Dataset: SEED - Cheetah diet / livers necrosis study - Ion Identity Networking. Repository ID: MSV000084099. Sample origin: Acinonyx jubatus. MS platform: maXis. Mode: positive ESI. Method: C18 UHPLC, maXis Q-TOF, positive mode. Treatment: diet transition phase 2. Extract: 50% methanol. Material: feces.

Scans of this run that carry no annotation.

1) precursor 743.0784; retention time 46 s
122.0580 14
622.0344 5
644.0132 100
645.0158 23
646.0081 6

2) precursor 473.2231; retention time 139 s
116.0706 11
195.0761 39
196.0811 5
223.0717 100
224.0772 10
260.1354 5
294.1452 17
323.1390 6

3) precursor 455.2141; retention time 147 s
116.0709 10
166.0538 4
167.0817 4
195.0764 66
196.0784 8
223.0711 100
224.0757 16
232.1470 4
294.1469 7
322.1400 6

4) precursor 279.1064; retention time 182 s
92.0509 32
108.0449 53
122.0702 13
124.0872 100
125.0864 10
156.0119 61
177.0451 15
186.0337 44
204.0443 47
213.1145 18

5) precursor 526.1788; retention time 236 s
369.1747 5
387.1849 9
405.1936 7
423.2071 4
485.1525 57
486.1551 14
487.1545 4
503.1626 100
504.1661 24
505.1659 7

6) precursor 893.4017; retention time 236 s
253.1938 4
271.2060 15
272.2110 4
283.2065 4
313.2168 11
331.2272 100
332.2313 21
333.2331 3
349.2382 39
350.2411 9

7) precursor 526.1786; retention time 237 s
369.1697 7
387.1850 10
467.1491 7
485.1521 54
486.1544 8
487.1510 9
503.1630 100
504.1638 22
505.1689 16
521.1772 9

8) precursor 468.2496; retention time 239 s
170.0938 5
241.1311 3
285.1570 13
343.1644 18
344.1109 3
344.1737 100
345.1776 21
465.2747 4
466.2720 4
468.2466 11

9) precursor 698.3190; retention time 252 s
408.1579 11
448.2212 5
450.1705 100
451.1718 29
452.1737 9
573.2395 29
574.2462 31
575.2384 9
696.3067 6
698.3152 78

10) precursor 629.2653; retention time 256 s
343.1647 49
381.1101 44
382.1133 16
399.1227 62
400.1272 27
506.1967 66
507.1991 22
524.2036 14
591.3235 19
629.2640 100

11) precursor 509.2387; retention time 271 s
369.1741 20
387.1828 22
405.1981 25
467.1407 45
468.1468 8
485.1519 100
486.1515 21
487.1548 10
503.1598 31
504.1631 11

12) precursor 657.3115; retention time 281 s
180.1019 100
181.1056 19
280.1192 19
303.1693 63
304.1749 15
308.1126 55
414.2003 37
472.2056 29
532.2311 44
533.2313 20
